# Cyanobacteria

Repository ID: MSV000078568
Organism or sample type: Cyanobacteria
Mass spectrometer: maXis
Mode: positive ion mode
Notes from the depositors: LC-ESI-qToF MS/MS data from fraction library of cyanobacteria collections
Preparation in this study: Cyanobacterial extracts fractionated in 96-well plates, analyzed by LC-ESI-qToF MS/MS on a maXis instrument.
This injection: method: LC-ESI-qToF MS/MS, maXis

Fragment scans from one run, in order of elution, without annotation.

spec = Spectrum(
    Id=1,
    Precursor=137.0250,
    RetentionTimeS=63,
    peak_list=[(90.9799,0.09),(97.9934,0.91),(98.9914,0.10),(99.9828,0.07),(100.9363,0.06),(100.9543,0.07),(105.9822,0.06),(106.9986,1.00),(109.0070,0.06),(110.0087,0.08),(110.9961,0.07),(116.0048,0.49),(117.0076,0.09),(118.0142,0.06),(120.0159,0.06),(121.0406,0.08),(122.0256,0.05),(126.9435,0.06)]
)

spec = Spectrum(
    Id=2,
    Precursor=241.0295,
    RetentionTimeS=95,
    peak_list=[(115.0498,0.06),(116.0038,0.08),(116.9682,0.08),(123.0038,0.06),(134.9775,0.07),(142.0905,0.08),(162.9731,1.00),(164.9648,0.05),(165.9812,0.07),(178.9603,0.07),(180.9518,0.10),(180.9853,0.23),(204.0037,0.06),(205.0083,0.06),(225.9685,0.08)]
)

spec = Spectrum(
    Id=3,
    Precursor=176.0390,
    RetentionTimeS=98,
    peak_list=[(90.9818,0.07),(97.9931,0.42),(101.0027,0.18),(106.9986,1.00),(107.9960,0.10),(116.0035,0.37),(116.9982,0.04),(134.9543,0.06),(137.0014,0.54),(137.9964,0.06),(138.1675,0.05),(138.9717,0.04),(138.9965,0.08),(146.0082,0.11),(147.0079,0.10),(148.0031,0.05),(152.1253,0.06),(156.9617,0.05)]
)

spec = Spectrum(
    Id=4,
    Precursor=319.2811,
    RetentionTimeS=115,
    peak_list=[(107.9171,0.07),(122.9621,0.06),(147.9513,0.07),(150.0732,0.06),(160.9564,0.06),(162.9725,1.00),(163.0359,0.06),(163.9759,0.09),(164.9688,0.09),(168.9999,0.06),(173.1411,0.06),(180.9806,0.19),(182.9843,0.06),(194.9819,0.07),(197.9834,0.08),(240.9875,0.54),(241.9832,0.12),(242.9201,0.09)]
)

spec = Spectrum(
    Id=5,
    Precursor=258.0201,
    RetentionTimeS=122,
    peak_list=[(97.1009,0.08),(134.9596,0.17),(136.9337,0.07),(141.0866,0.10),(151.9365,0.09),(155.1298,0.07),(162.9712,0.15),(178.9458,1.00),(179.9633,0.12),(180.9442,0.07),(181.9546,0.07),(189.1816,0.08),(190.0750,0.10),(196.9550,0.26),(198.9168,0.08),(200.9287,0.09),(219.9632,0.08),(231.0405,0.08)]
)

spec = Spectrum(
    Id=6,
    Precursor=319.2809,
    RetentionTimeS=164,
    peak_list=[(80.9950,0.08),(101.9486,0.07),(158.0983,0.08),(162.9720,1.00),(163.9724,0.07),(164.9689,0.14),(166.0248,0.07),(166.9647,0.08),(172.9995,0.07),(180.9841,0.11),(182.9773,0.07),(189.8692,0.09),(197.0099,0.07),(236.9122,0.08),(239.1013,0.08),(240.9866,0.44),(242.9953,0.07),(278.9806,0.07)]
)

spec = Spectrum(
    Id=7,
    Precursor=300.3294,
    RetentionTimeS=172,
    peak_list=[(162.9767,0.62),(199.1107,0.42),(204.0098,0.49),(207.2115,0.50),(220.9343,0.91),(220.9622,0.55),(223.0911,1.00),(223.1180,0.48),(225.0041,0.44),(231.9309,0.47),(235.1654,0.53),(240.9841,0.87),(241.0689,0.52),(259.0220,0.51),(283.2385,0.45),(285.2247,0.48),(297.2259,0.59),(298.3180,0.43)]
)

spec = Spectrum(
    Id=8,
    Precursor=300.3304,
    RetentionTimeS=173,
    peak_list=[(123.1123,0.58),(161.9376,0.36),(162.9719,0.40),(171.0292,0.35),(178.0912,0.37),(209.1579,0.39),(209.9160,0.37),(218.0838,0.37),(220.9327,0.36),(223.9482,0.39),(225.0131,0.39),(237.9768,0.38),(240.9870,1.00),(263.7342,0.37),(269.9772,0.37),(285.9714,0.40),(287.9706,0.38),(298.3009,0.36)]
)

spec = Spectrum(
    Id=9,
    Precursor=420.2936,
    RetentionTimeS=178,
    peak_list=[(101.0405,0.52),(109.0260,0.56),(123.0459,0.67),(127.0425,0.53),(134.0982,0.58),(140.0673,0.53),(163.0714,0.53),(179.0723,0.84),(184.0923,0.57),(207.1048,0.69),(224.1092,0.52),(313.2068,0.94),(318.1607,0.61),(323.0493,0.52),(365.1389,0.58),(375.2394,0.58),(379.2282,0.61),(402.2133,1.00)]
)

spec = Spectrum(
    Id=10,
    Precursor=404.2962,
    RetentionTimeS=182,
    peak_list=[(141.0356,0.18),(155.0827,0.11),(180.0813,0.11),(224.1103,0.34),(285.8432,0.10),(332.1549,0.12),(338.1925,0.11),(352.1722,0.10),(356.2036,0.70),(357.2063,0.13),(370.2166,0.29),(371.2285,0.18),(372.2356,0.13),(374.2127,0.14),(388.2295,1.00),(389.2328,0.38),(390.2461,0.23),(402.2083,0.33)]
)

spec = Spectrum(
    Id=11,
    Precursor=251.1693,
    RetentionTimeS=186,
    peak_list=[(121.0978,0.62),(147.0798,0.66),(166.0224,0.51),(166.0532,0.70),(175.1078,0.60),(177.1653,0.52),(178.0856,0.60),(182.0681,0.79),(190.0421,0.65),(191.1120,0.63),(208.1405,0.62),(216.0582,0.54),(218.0783,0.52),(221.0478,0.54),(229.0361,0.52),(233.0868,0.56),(249.1083,0.83),(249.1457,1.00)]
)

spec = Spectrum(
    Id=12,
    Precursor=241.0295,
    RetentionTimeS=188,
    peak_list=[(111.0803,0.04),(121.0978,0.06),(126.9999,0.05),(131.0917,0.05),(145.1002,0.04),(162.9729,1.00),(163.9777,0.05),(164.9697,0.15),(167.0986,0.05),(178.0963,0.05),(180.9836,0.38),(193.0829,0.05),(196.0503,0.06),(200.0383,0.05),(200.0805,0.05),(215.0852,0.04),(221.1547,0.04),(225.0035,0.04)]
)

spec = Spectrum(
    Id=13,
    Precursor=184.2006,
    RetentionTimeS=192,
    peak_list=[(76.0126,0.43),(97.9691,0.53),(102.0451,0.60),(107.9749,0.45),(127.0357,0.60),(128.1056,0.78),(128.1439,0.52),(139.0070,0.43),(141.9562,0.49),(143.9899,0.57),(144.9843,1.00),(154.9983,0.66),(156.0705,0.47),(166.1633,0.51),(166.9942,0.90),(168.9479,0.56),(169.9764,0.46),(171.0236,0.53)]
)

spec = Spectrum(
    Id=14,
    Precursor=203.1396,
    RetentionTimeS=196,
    peak_list=[(61.0061,0.19),(100.9305,0.16),(128.9518,0.14),(136.9990,0.18),(142.0125,0.16),(143.0864,0.18),(144.9205,0.14),(145.8611,0.20),(147.0798,0.34),(147.1160,0.16),(151.0206,0.14),(156.0931,0.25),(162.9724,1.00),(163.0511,0.25),(165.9353,0.16),(176.0044,0.15),(184.0275,0.19),(185.0055,0.20)]
)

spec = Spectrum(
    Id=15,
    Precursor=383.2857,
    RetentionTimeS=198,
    peak_list=[(107.0548,0.08),(109.0988,0.08),(130.0344,0.09),(148.1050,0.08),(150.1074,0.08),(171.1177,0.07),(173.0914,0.12),(190.0423,0.10),(203.1041,1.00),(204.1099,0.09),(227.1101,0.09),(232.0916,0.08),(297.1059,0.08),(303.0490,0.08),(305.1729,0.08),(354.0747,0.08),(381.1704,0.08),(381.1988,0.12)]
)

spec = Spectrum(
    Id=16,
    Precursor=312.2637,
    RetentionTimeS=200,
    peak_list=[(100.9986,0.33),(115.0286,0.37),(127.1144,0.37),(138.1278,0.31),(152.0618,0.31),(162.9715,0.63),(164.1438,0.53),(169.0776,0.38),(188.9984,0.38),(200.0582,0.33),(233.1136,1.00),(235.0569,0.32),(240.9871,0.73),(241.1616,0.34),(252.0774,0.36),(265.0816,0.54),(294.1964,0.71),(310.2040,0.37)]
)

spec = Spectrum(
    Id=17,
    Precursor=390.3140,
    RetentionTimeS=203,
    peak_list=[(95.0586,0.10),(110.9818,0.10),(111.0280,0.16),(152.0496,0.13),(159.1187,0.10),(186.0282,0.10),(191.1028,0.10),(267.0896,0.10),(303.1496,0.13),(313.1192,0.11),(313.1438,0.09),(331.1065,0.09),(340.2073,0.11),(370.2180,0.22),(372.2359,1.00),(373.2408,0.40),(374.2317,0.17),(375.2372,0.14)]
)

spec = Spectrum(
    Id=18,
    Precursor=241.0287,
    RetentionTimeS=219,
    peak_list=[(114.9711,0.05),(119.0025,0.06),(120.0316,0.05),(137.9955,0.04),(139.0261,0.04),(147.9477,0.09),(153.1313,0.05),(162.9733,1.00),(163.9738,0.13),(164.9676,0.05),(180.9832,0.23),(181.0513,0.04),(182.9861,0.06),(183.0804,0.06),(188.0477,0.05),(198.9957,0.04),(201.1229,0.04),(222.0997,0.05)]
)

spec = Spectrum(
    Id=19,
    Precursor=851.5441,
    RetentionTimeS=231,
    peak_list=[(56.8964,0.05),(192.9366,0.05),(259.1278,0.05),(304.8880,0.04),(435.8113,0.05),(436.5178,0.05),(437.1904,1.00),(438.2003,0.32),(439.1944,0.13),(454.1724,0.05),(484.1744,0.05),(573.8717,0.05),(609.0878,0.04),(625.9160,0.05),(640.2817,0.05),(640.3522,0.05),(758.7654,0.04),(806.7541,0.05)]
)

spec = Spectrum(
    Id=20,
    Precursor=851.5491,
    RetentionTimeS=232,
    peak_list=[(119.0851,0.02),(336.2557,0.02),(437.1931,1.00),(438.1963,0.26),(439.1998,0.10),(455.1764,0.03)]
)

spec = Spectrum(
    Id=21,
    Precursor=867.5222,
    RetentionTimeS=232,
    peak_list=[(324.1203,0.02),(414.9016,0.02),(437.1970,0.10),(439.2792,0.02),(453.1671,1.00),(453.2408,0.03),(453.3287,0.03),(453.4370,0.03),(454.1716,0.30),(455.1677,0.11),(456.1697,0.04),(457.1674,0.03),(483.1419,0.02),(638.7524,0.02),(654.3986,0.02),(665.0970,0.02),(728.0510,0.02),(827.1690,0.03)]
)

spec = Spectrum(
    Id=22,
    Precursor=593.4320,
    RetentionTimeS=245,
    peak_list=[(161.0624,0.28),(189.0854,0.25),(193.0800,0.26),(203.1016,0.32),(229.1173,0.46),(231.0926,0.32),(311.1613,0.52),(329.1786,0.44),(343.1865,0.32),(361.1957,0.48),(376.8149,0.25),(377.1838,0.33),(378.1334,0.26),(411.2093,0.30),(461.2523,1.00),(462.2519,0.57),(559.3246,0.35),(560.3287,0.26)]
)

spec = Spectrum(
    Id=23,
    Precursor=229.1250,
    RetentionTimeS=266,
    peak_list=[(87.9460,0.14),(97.0990,0.13),(105.0323,0.24),(106.0318,0.11),(111.0552,0.11),(151.0375,1.00),(157.0981,0.12),(159.0911,0.18),(162.9776,0.12),(175.1054,0.13),(177.1046,0.16),(186.9507,0.12),(187.0719,0.13),(199.1395,0.12),(200.1089,0.13),(211.1316,0.11),(213.0502,0.10),(222.8744,0.16)]
)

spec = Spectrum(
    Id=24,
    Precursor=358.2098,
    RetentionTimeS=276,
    peak_list=[(137.0541,0.19),(140.1411,0.42),(149.1340,0.17),(155.0040,0.20),(185.1285,0.16),(186.0299,1.00),(189.1248,0.22),(205.9106,0.19),(207.0688,0.17),(211.0453,0.20),(212.0787,0.19),(230.1257,0.17),(237.2717,0.17),(244.0771,0.24),(246.0759,0.18),(279.1989,0.33),(316.0191,0.35),(321.1040,0.19)]
)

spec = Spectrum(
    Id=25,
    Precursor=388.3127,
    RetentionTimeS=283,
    peak_list=[(98.9807,0.75),(127.0759,0.43),(141.0653,0.50),(149.1311,0.42),(151.9831,0.50),(175.0710,0.48),(189.0831,0.51),(193.0836,1.00),(194.0187,0.43),(209.0996,0.45),(216.8135,0.52),(233.1202,0.54),(234.9926,0.42),(299.1225,0.44),(305.1384,0.49),(309.2036,0.94),(309.9294,0.44),(386.2414,0.78)]
)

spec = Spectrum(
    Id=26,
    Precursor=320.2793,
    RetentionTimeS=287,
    peak_list=[(140.1455,0.12),(145.1072,0.10),(159.1082,0.07),(162.9716,0.42),(167.8245,0.08),(168.1359,1.00),(169.1420,0.21),(179.1413,0.09),(180.9853,0.16),(183.1347,0.07),(209.1002,0.07),(241.0622,0.12),(241.1178,0.09),(247.9516,0.09),(260.9996,0.09),(269.1891,0.10),(273.2193,0.09),(307.1612,0.08)]
)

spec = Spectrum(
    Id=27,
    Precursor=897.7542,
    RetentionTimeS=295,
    peak_list=[(181.0511,0.12),(211.0636,1.00),(225.0763,0.13),(229.0716,0.35),(230.0728,0.12),(239.0950,0.11),(247.0843,0.11),(307.1575,0.71),(308.1591,0.10),(325.1685,0.80),(331.1766,0.11),(343.1778,0.40),(383.1753,0.27),(479.2672,0.39),(480.2699,0.21),(611.3821,0.99),(612.3807,0.36),(613.3879,0.13)]
)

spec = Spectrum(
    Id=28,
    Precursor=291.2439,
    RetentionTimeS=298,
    peak_list=[(98.0936,0.43),(109.1090,0.46),(111.1095,0.38),(123.1153,0.36),(133.0630,0.36),(144.1069,0.36),(159.1159,0.36),(160.1328,1.00),(173.1304,0.36),(181.0509,0.64),(182.1558,0.37),(196.0669,0.37),(213.1042,0.36),(229.0753,0.88),(229.2290,0.38),(280.1984,0.37),(289.0787,0.85),(289.2141,0.98)]
)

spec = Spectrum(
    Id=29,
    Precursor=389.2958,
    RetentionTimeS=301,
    peak_list=[(97.9775,0.07),(171.0786,0.07),(187.1117,0.08),(187.9657,0.07),(207.0988,0.51),(208.1076,0.09),(260.1365,0.10),(265.1075,0.07),(291.1604,0.08),(293.2423,0.08),(305.0095,0.07),(309.2030,1.00),(310.2046,0.20),(325.1742,0.07),(331.1404,0.07),(344.1801,0.08),(369.1870,0.14),(373.2262,0.07)]
)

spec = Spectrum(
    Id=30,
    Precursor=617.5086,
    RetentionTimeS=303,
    peak_list=[(135.1163,0.09),(147.0097,0.09),(207.1016,0.12),(211.0594,0.23),(213.0638,0.09),(217.0754,0.17),(229.0801,0.34),(254.1381,0.09),(309.2047,0.19),(311.1555,0.10),(313.1720,0.37),(331.1826,1.00),(332.1882,0.23),(333.2013,0.37),(334.2070,0.12),(389.1942,0.09),(421.6893,0.09),(427.2366,0.08)]
)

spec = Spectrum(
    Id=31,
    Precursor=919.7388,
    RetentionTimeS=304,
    peak_list=[(110.9774,0.23),(184.0813,0.26),(201.0104,0.24),(307.1634,0.51),(319.1514,0.25),(325.1699,0.31),(326.1648,0.29),(331.1599,0.42),(349.1611,0.30),(377.1651,0.24),(405.2088,0.29),(513.8935,0.28),(562.2878,0.24),(597.3369,0.46),(611.4007,0.36),(633.3624,1.00),(634.3667,0.37),(790.0029,0.32)]
)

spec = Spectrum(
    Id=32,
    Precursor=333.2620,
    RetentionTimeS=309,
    peak_list=[(121.0693,0.04),(135.0767,0.15),(145.0546,0.04),(159.1210,0.04),(163.0726,0.08),(165.0903,0.04),(190.0503,0.04),(204.1107,1.00),(205.1161,0.12),(207.1086,0.04),(213.0587,0.04),(221.1151,0.05),(229.0799,0.07),(236.1038,0.09),(275.2044,0.04),(313.1732,0.06),(315.1933,0.04),(331.1828,0.05)]
)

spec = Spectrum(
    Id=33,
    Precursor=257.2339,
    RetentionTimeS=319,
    peak_list=[(107.0280,0.28),(113.0015,0.25),(128.0646,0.25),(131.9385,0.28),(135.9808,0.26),(150.1976,0.30),(169.1028,0.64),(173.0967,0.28),(187.1110,1.00),(208.2183,0.25),(209.1372,0.36),(214.9950,0.29),(223.1330,0.28),(224.1561,0.35),(227.1388,0.98),(228.1447,0.25),(237.2743,0.27),(242.1634,0.51)]
)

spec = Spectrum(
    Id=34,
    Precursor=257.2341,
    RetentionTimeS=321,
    peak_list=[(119.0851,0.29),(123.1175,0.30),(139.1129,0.23),(154.0833,0.22),(182.1106,0.21),(187.1124,0.30),(197.1331,0.21),(197.9752,0.21),(209.1302,0.28),(210.1427,0.23),(211.1143,0.22),(221.0156,0.23),(222.1086,0.28),(224.1568,0.22),(227.1413,1.00),(228.1412,0.29),(239.1749,0.28),(255.1728,0.22)]
)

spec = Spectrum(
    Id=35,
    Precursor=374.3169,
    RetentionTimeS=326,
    peak_list=[(107.0878,0.71),(140.0581,1.00),(149.1362,0.81),(166.0765,0.69),(197.1304,0.90),(241.0073,0.71),(246.1212,0.92),(247.1235,0.83),(261.0214,0.67),(265.2082,0.63),(277.2189,0.70),(295.2295,0.61),(340.2045,0.93),(342.2338,0.65),(343.2249,0.99),(344.2271,0.78),(359.2281,0.94),(372.2237,0.71)]
)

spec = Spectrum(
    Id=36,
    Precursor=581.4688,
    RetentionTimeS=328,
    peak_list=[(116.9899,0.69),(139.1355,0.85),(185.0928,0.98),(226.9481,0.78),(257.1102,0.77),(263.1152,0.82),(283.0609,0.80),(291.0551,0.71),(307.1402,0.69),(308.1664,0.74),(309.1982,1.00),(322.1559,0.72),(336.2077,0.72),(359.2158,0.72),(492.2163,0.72),(500.6853,0.68),(528.4135,0.69),(578.3497,0.71)]
)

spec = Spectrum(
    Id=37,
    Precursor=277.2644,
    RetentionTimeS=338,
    peak_list=[(105.0676,0.40),(107.0833,0.35),(134.0334,0.27),(147.1185,0.36),(151.1490,0.39),(171.1127,0.35),(175.1122,0.42),(175.1471,1.00),(177.1576,0.66),(195.0981,0.34),(207.1382,0.57),(217.1916,0.34),(217.2236,0.30),(221.1503,0.50),(241.1964,0.53),(259.2030,0.31),(260.2075,0.32),(275.2018,0.45)]
)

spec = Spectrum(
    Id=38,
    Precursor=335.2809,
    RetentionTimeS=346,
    peak_list=[(105.0692,0.03),(121.0255,0.04),(135.0800,0.03),(192.1110,0.04),(205.1177,0.04),(206.1267,0.05),(219.1355,0.09),(246.1221,0.04),(247.1293,1.00),(248.1340,0.13),(259.2016,0.03),(269.1030,0.03),(277.2144,0.04),(294.2414,0.08),(296.2292,0.04),(317.2092,0.10),(318.2174,0.07),(333.1874,0.04)]
)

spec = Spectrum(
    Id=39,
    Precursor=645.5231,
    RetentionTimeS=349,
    peak_list=[(195.0995,0.16),(205.0865,0.07),(207.0989,0.47),(208.1018,0.06),(213.0742,0.06),(219.1357,0.10),(245.1161,0.05),(247.1310,0.18),(248.1348,0.05),(317.2065,0.15),(318.2078,0.06),(331.1965,0.06),(333.1698,0.09),(334.2177,0.08),(335.2196,1.00),(336.2251,0.27),(351.1872,0.07),(477.2757,0.05)]
)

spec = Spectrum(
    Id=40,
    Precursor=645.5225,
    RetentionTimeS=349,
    peak_list=[(163.0712,0.04),(207.0979,0.79),(208.0996,0.08),(217.1225,0.04),(223.0613,0.05),(247.1305,0.07),(280.2429,0.04),(317.2074,0.19),(318.2193,0.09),(319.1952,0.04),(333.1689,0.05),(335.2193,1.00),(336.2200,0.18),(337.2310,0.07),(351.1880,0.07),(359.2050,0.05),(388.2104,0.04),(450.3676,0.04)]
)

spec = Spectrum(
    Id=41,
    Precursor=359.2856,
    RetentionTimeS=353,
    peak_list=[(135.0770,0.17),(150.0655,0.08),(163.0723,0.06),(171.1159,0.05),(189.0877,0.27),(193.0820,0.09),(195.1181,0.05),(219.1328,0.06),(229.1144,0.06),(230.1282,1.00),(231.1308,0.19),(247.1276,0.08),(253.1428,0.05),(262.1179,0.07),(272.1304,0.09),(279.1889,0.07),(297.1867,0.06),(357.2078,0.08)]
)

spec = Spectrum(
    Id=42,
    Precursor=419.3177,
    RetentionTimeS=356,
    peak_list=[(147.0374,0.10),(167.0673,0.15),(178.0934,0.15),(207.1016,0.10),(217.1170,0.13),(219.0981,1.00),(220.1017,0.16),(246.1249,0.09),(247.1287,0.22),(259.1256,0.14),(261.1437,0.09),(273.1473,0.36),(274.1518,0.10),(290.1500,0.10),(291.1191,0.11),(331.1521,0.25),(383.2171,0.19),(393.2096,0.10)]
)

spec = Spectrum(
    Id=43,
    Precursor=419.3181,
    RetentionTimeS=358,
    peak_list=[(123.0405,0.04),(135.0752,0.04),(177.0206,0.05),(178.0941,0.06),(179.0660,0.13),(180.0697,0.04),(191.1054,0.05),(194.0896,0.11),(219.0986,1.00),(220.1014,0.21),(247.1298,0.12),(248.1336,0.06),(259.1282,0.04),(261.1429,0.07),(273.1454,0.39),(331.1528,0.05),(339.2128,0.04),(383.2149,0.04)]
)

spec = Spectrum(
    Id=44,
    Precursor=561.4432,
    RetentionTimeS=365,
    peak_list=[(116.0543,0.38),(163.0827,0.41),(175.0747,0.58),(193.0807,0.50),(229.1176,0.89),(297.1792,0.47),(311.1974,0.74),(329.2083,0.48),(354.2098,0.36),(361.1979,0.59),(397.2388,0.52),(409.2214,0.47),(411.2382,0.69),(429.2580,1.00),(509.3476,0.40),(527.3398,0.53),(528.3297,0.69),(559.3369,0.97)]
)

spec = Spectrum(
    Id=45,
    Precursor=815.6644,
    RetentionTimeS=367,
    peak_list=[(151.0339,0.60),(180.0708,0.67),(203.1021,0.59),(211.1151,0.55),(237.0115,0.65),(266.2761,0.54),(270.1559,0.66),(286.1504,0.72),(331.1529,0.90),(385.2417,0.63),(386.2367,0.84),(419.2413,1.00),(499.2436,0.59),(549.2648,0.64),(557.2833,0.57),(605.7714,0.61),(763.4028,0.54),(813.4883,0.66)]
)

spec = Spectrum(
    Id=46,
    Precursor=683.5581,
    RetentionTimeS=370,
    peak_list=[(148.0310,0.67),(195.0969,0.57),(199.1005,0.61),(207.1036,0.56),(215.1827,0.56),(221.1555,0.56),(272.1141,0.63),(282.9714,0.71),(287.1310,0.65),(301.2337,0.65),(303.2230,0.60),(359.2240,1.00),(371.1675,0.87),(522.6699,0.60),(639.2943,0.62),(644.3359,0.65),(680.4515,0.73),(681.4070,0.65)]
)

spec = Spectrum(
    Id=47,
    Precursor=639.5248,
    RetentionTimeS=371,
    peak_list=[(157.1003,0.69),(227.1080,0.71),(233.0454,0.74),(269.2329,0.71),(280.1297,0.69),(281.0831,0.74),(301.1326,0.73),(306.0990,0.69),(313.1725,0.74),(331.1156,0.73),(331.2315,0.76),(336.1208,0.69),(343.1440,0.71),(368.2339,0.73),(405.2979,1.00),(409.1008,0.84),(547.0098,0.79),(596.0975,0.77)]
)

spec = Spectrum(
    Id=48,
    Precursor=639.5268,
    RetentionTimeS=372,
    peak_list=[(128.9506,0.73),(157.1126,0.68),(200.1546,0.73),(205.0835,0.69),(213.1206,0.88),(217.0665,0.68),(221.0871,0.60),(226.9548,0.59),(250.9323,0.60),(258.0722,0.59),(301.1376,1.00),(333.0700,0.67),(345.2024,0.67),(359.2139,0.60),(421.1832,0.65),(508.9656,0.77),(524.7413,0.63),(527.1190,0.64)]
)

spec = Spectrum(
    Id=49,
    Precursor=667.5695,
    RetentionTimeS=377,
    peak_list=[(239.0945,1.00),(240.0965,0.34),(253.1077,0.22),(257.1052,0.75),(258.1146,0.14),(275.1155,0.30),(333.2000,0.17),(335.1888,0.71),(336.1922,0.22),(353.2009,0.82),(354.2058,0.18),(357.1745,0.25),(359.2140,0.25),(371.2144,0.24),(439.2327,0.34),(440.2560,0.16),(535.3242,0.17),(536.3257,0.14)]
)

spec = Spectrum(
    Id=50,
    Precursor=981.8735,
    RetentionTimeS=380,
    peak_list=[(239.0936,0.65),(240.0978,0.19),(245.1135,0.13),(257.1071,0.54),(275.1171,0.21),(335.1879,1.00),(336.1915,0.29),(341.2053,0.14),(353.1984,0.87),(354.2000,0.13),(359.2104,0.19),(371.2113,0.20),(439.2358,0.24),(440.2371,0.12),(535.3274,0.41),(667.4429,0.70),(668.4481,0.38),(673.4653,0.14)]
)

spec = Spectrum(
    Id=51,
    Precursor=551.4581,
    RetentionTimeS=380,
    peak_list=[(143.0849,0.38),(170.0917,0.38),(177.9936,0.34),(227.1340,0.37),(235.1311,0.37),(239.0929,0.38),(247.1635,0.36),(253.2007,0.36),(288.1666,0.34),(337.2321,0.62),(391.0380,0.33),(457.1196,0.37),(465.2420,1.00),(466.2617,0.50),(502.7527,0.36),(517.2823,0.34),(549.2872,0.38),(549.3739,0.91)]
)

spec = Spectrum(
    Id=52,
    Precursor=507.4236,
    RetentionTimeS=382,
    peak_list=[(129.0636,0.51),(171.0632,0.49),(178.1611,0.64),(196.9915,0.50),(223.1396,0.50),(235.0882,0.46),(256.2596,0.46),(257.1013,0.91),(259.1156,1.00),(276.2064,0.45),(301.1332,0.57),(363.2443,0.47),(371.2195,0.45),(413.1963,0.45),(414.2204,0.55),(420.2568,0.47),(429.1727,0.48),(431.2035,0.48)]
)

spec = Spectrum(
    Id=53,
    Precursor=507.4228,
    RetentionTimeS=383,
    peak_list=[(145.0916,0.26),(197.1003,0.31),(211.0637,1.00),(215.0831,0.28),(218.0967,0.35),(239.0978,0.27),(241.1548,0.28),(248.2065,0.30),(275.1158,0.26),(285.9749,0.28),(289.0741,0.31),(301.2227,0.31),(312.1410,0.28),(353.1926,0.35),(404.3283,0.27),(421.2187,0.38),(425.2975,0.28),(504.3560,0.28)]
)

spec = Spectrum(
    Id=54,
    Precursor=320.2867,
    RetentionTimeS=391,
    peak_list=[(105.0700,0.34),(109.1062,0.32),(128.0530,0.42),(137.0558,0.34),(146.0260,0.40),(151.0366,0.37),(163.1505,0.38),(177.0898,0.35),(180.9814,0.44),(200.0159,0.31),(226.0196,1.00),(228.9986,0.42),(248.0442,0.38),(248.0662,0.33),(255.2258,0.31),(258.0728,0.32),(263.2437,0.38),(303.2298,0.37)]
)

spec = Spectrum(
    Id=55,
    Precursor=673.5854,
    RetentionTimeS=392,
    peak_list=[(145.0942,0.09),(193.0840,0.23),(207.1029,0.11),(211.0760,0.08),(217.0802,0.13),(229.0793,0.31),(229.1189,0.08),(321.1645,0.09),(335.1912,0.10),(337.2365,0.20),(341.2068,0.14),(359.2171,1.00),(360.2198,0.15),(361.1339,0.12),(361.2310,0.29),(507.3245,0.09),(533.2397,0.09),(657.3628,0.22)]
)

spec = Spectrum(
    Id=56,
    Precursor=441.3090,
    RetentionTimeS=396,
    peak_list=[(111.0479,0.39),(191.0680,0.41),(195.0970,0.39),(205.0811,0.81),(214.1156,0.38),(216.7650,0.38),(229.0165,0.38),(245.1166,0.92),(245.2032,0.47),(249.1014,0.39),(287.1595,0.53),(299.1591,0.58),(311.1299,0.61),(339.1606,1.00),(345.1643,0.53),(357.1609,0.82),(409.2370,0.50),(411.2478,0.84)]
)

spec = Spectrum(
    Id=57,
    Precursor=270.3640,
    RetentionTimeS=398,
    peak_list=[(142.0707,0.69),(144.0391,0.64),(155.0766,0.81),(157.0331,0.59),(162.9686,0.59),(173.1313,1.00),(178.1640,0.70),(178.9938,0.59),(194.1310,0.80),(205.0982,0.69),(209.0932,0.69),(210.1045,0.59),(225.2258,0.91),(228.0990,0.59),(228.1441,0.62),(239.0566,0.69),(244.8607,0.62),(257.1656,0.66)]
)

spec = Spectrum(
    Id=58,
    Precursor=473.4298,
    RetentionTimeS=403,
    peak_list=[(123.0742,0.57),(158.0679,0.55),(176.0751,0.63),(178.0931,0.55),(195.0034,0.87),(211.0902,0.73),(214.0963,0.56),(219.9773,0.57),(228.0999,0.95),(240.0032,0.55),(256.2133,0.73),(263.0626,0.63),(267.1810,0.64),(284.8506,0.55),(393.1590,0.59),(395.1520,0.59),(419.7576,0.69),(471.2996,1.00)]
)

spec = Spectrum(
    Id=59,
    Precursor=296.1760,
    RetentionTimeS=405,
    peak_list=[(105.0684,0.10),(121.0983,0.12),(124.0209,0.08),(126.0459,0.07),(152.0529,0.09),(157.0887,0.09),(158.9613,0.10),(161.1348,0.44),(162.1344,0.16),(168.0822,0.08),(180.0842,0.08),(182.1608,0.07),(194.1012,0.11),(257.1487,0.08),(260.1455,1.00),(261.1478,0.16),(262.1016,0.07),(262.1390,0.08)]
)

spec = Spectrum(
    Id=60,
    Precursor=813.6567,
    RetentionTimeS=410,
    peak_list=[(175.0680,0.07),(195.1147,0.07),(241.1238,0.06),(257.1510,0.06),(262.9241,0.06),(275.1608,0.06),(309.1585,0.07),(325.2449,0.06),(344.1053,0.06),(387.1979,0.07),(413.2663,0.09),(417.1877,1.00),(418.1924,0.35),(430.9007,0.06),(511.3426,0.06),(513.2614,0.06),(614.8013,0.06),(663.9092,0.06)]
)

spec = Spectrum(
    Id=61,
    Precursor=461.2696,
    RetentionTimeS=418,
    peak_list=[(138.1190,0.05),(151.1108,0.05),(185.1357,0.06),(207.1021,0.06),(252.9053,0.05),(287.2373,0.05),(289.8402,0.05),(312.1823,0.06),(329.1508,0.06),(347.1392,0.06),(356.1169,1.00),(356.1739,0.06),(357.1192,0.56),(358.1160,0.21),(359.1078,0.09),(419.1575,0.06),(428.2076,0.09),(429.2831,0.05)]
)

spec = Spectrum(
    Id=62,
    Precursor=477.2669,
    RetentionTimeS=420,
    peak_list=[(114.1018,0.08),(241.2723,0.08),(266.0247,0.10),(287.0957,0.08),(319.9302,0.08),(333.2433,0.08),(355.1084,0.35),(356.1120,0.34),(357.1062,0.15),(371.6967,0.10),(402.1897,0.07),(441.3155,0.07),(444.1816,1.00),(445.1448,0.08),(445.1875,0.43),(446.1806,0.18),(448.1857,0.10),(458.2006,0.08)]
)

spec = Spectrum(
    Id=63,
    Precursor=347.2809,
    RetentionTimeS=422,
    peak_list=[(119.0840,0.15),(121.0648,0.10),(151.0399,0.09),(151.0962,0.11),(175.1066,0.21),(178.0945,0.36),(201.1458,0.10),(215.1755,0.13),(219.0985,1.00),(220.1030,0.15),(257.1896,0.12),(288.2063,0.09),(289.2183,0.13),(329.2074,0.20),(329.2461,0.26),(345.1677,0.14),(345.2007,0.11),(345.2441,0.14)]
)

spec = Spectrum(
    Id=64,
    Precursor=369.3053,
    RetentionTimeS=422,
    peak_list=[(58.8936,0.45),(107.0875,0.44),(153.0103,0.46),(166.0761,0.64),(179.0961,0.58),(179.1281,0.50),(184.1353,0.43),(197.9747,0.43),(205.0828,1.00),(206.0811,0.44),(211.0704,0.49),(233.0441,0.49),(243.0579,0.79),(253.0225,0.44),(260.1085,0.48),(301.2185,0.54),(313.1854,0.43),(355.1607,0.44)]
)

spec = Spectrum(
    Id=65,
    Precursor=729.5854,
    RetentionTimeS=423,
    peak_list=[(160.1215,0.06),(175.1145,0.08),(197.0266,0.08),(243.1276,0.06),(244.1360,0.06),(313.1713,0.07),(322.1411,0.06),(340.1890,0.06),(359.1811,1.00),(360.1840,0.33),(367.2406,0.06),(373.1256,0.07),(391.1062,0.27),(395.3744,0.07),(405.1326,0.07),(428.1296,0.07),(495.2932,0.06),(727.4509,0.08)]
)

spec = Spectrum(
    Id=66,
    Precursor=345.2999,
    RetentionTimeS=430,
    peak_list=[(56.0649,0.38),(122.0372,0.45),(151.0771,0.38),(152.9861,0.32),(173.0968,0.33),(173.1413,0.39),(179.0674,1.00),(180.1315,0.35),(181.0782,0.38),(230.8625,0.33),(252.1030,0.32),(270.3143,0.55),(273.0565,0.40),(275.0959,0.34),(287.3261,0.34),(309.1668,0.36),(311.1575,0.34),(343.2302,0.53)]
)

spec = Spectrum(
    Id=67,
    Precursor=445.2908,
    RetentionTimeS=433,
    peak_list=[(135.1258,0.04),(180.0725,0.04),(181.1584,0.04),(205.1199,0.04),(249.0879,0.04),(249.9272,0.04),(258.0749,0.04),(262.1349,0.04),(270.1898,0.04),(286.2339,0.04),(319.1484,0.07),(331.1537,0.05),(340.1434,1.00),(341.1486,0.35),(341.1986,0.05),(342.1526,0.06),(343.0514,0.04),(443.3338,0.12)]
)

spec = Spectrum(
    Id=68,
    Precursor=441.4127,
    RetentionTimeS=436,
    peak_list=[(105.0692,0.12),(119.0808,0.07),(133.0588,0.07),(146.1018,0.08),(147.1163,0.12),(239.1111,0.11),(241.1253,0.08),(245.1432,0.11),(269.1932,0.10),(286.0927,0.08),(295.2430,0.07),(317.1561,0.14),(325.1327,0.07),(340.1423,1.00),(341.1530,0.19),(343.1917,0.08),(424.3304,0.08),(439.3083,0.11)]
)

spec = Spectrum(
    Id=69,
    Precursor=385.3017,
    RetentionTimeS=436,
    peak_list=[(159.0747,0.12),(177.0857,0.12),(191.1068,0.09),(218.1294,0.12),(244.1473,0.12),(245.1458,0.09),(257.1512,0.35),(258.1517,0.13),(259.1346,0.07),(298.1890,1.00),(299.1919,0.17),(315.1886,0.21),(319.2517,0.08),(330.1857,0.08),(339.1896,0.23),(341.1927,0.07),(360.1333,0.07),(367.2242,0.12)]
)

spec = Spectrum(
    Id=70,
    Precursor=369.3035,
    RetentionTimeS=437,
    peak_list=[(121.1089,0.62),(144.9590,0.67),(163.1123,0.55),(165.0727,0.59),(185.0226,0.70),(207.0312,0.54),(243.0693,0.61),(267.1693,0.68),(287.1674,0.59),(292.1122,0.70),(299.2022,0.66),(303.1531,0.59),(303.1774,1.00),(307.1928,0.55),(326.2015,0.64),(327.1894,0.86),(367.1805,0.55),(367.2274,0.67)]
)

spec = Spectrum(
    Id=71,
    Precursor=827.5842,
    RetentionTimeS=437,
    peak_list=[(149.0584,0.05),(161.0626,0.05),(209.0807,0.06),(255.1390,0.05),(322.1634,0.05),(365.1876,0.23),(366.1940,0.07),(369.2388,0.05),(393.1927,0.05),(395.1539,0.05),(425.2128,1.00),(425.2860,0.05),(426.0826,0.05),(426.2161,0.24),(431.1949,0.07),(445.2134,0.05),(461.2187,0.05),(564.5046,0.05)]
)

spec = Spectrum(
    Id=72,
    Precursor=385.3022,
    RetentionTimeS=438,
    peak_list=[(148.1220,0.07),(170.0556,0.08),(181.0842,0.14),(217.1175,0.10),(231.1346,0.08),(257.1485,0.22),(267.1638,0.10),(281.1807,0.16),(287.1539,0.07),(298.1896,0.42),(299.1902,0.11),(315.1904,0.09),(327.1933,0.08),(338.1765,0.08),(339.1917,1.00),(340.1949,0.31),(367.2254,0.31),(368.2248,0.08)]
)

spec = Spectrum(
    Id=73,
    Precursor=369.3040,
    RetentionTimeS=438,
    peak_list=[(117.0632,0.20),(146.0055,0.21),(148.9831,0.25),(169.1036,0.22),(181.0965,0.19),(188.9767,0.22),(195.0626,0.21),(245.0933,0.26),(247.0819,0.31),(264.1689,0.22),(267.1587,0.20),(268.2568,0.19),(273.1781,0.23),(282.1946,0.24),(295.2258,0.22),(302.7790,0.23),(326.1763,0.20),(367.2177,1.00)]
)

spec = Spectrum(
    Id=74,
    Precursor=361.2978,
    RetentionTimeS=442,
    peak_list=[(151.0715,0.10),(192.1104,0.08),(223.1278,0.09),(232.1461,0.23),(233.1492,0.12),(235.1308,1.00),(236.1333,0.17),(263.1609,0.09),(273.1456,0.14),(273.1784,0.13),(274.1902,0.84),(275.1964,0.10),(306.1856,0.19),(314.1802,0.08),(315.1921,0.18),(343.2219,0.10),(359.1801,0.71),(359.2171,0.24)]
)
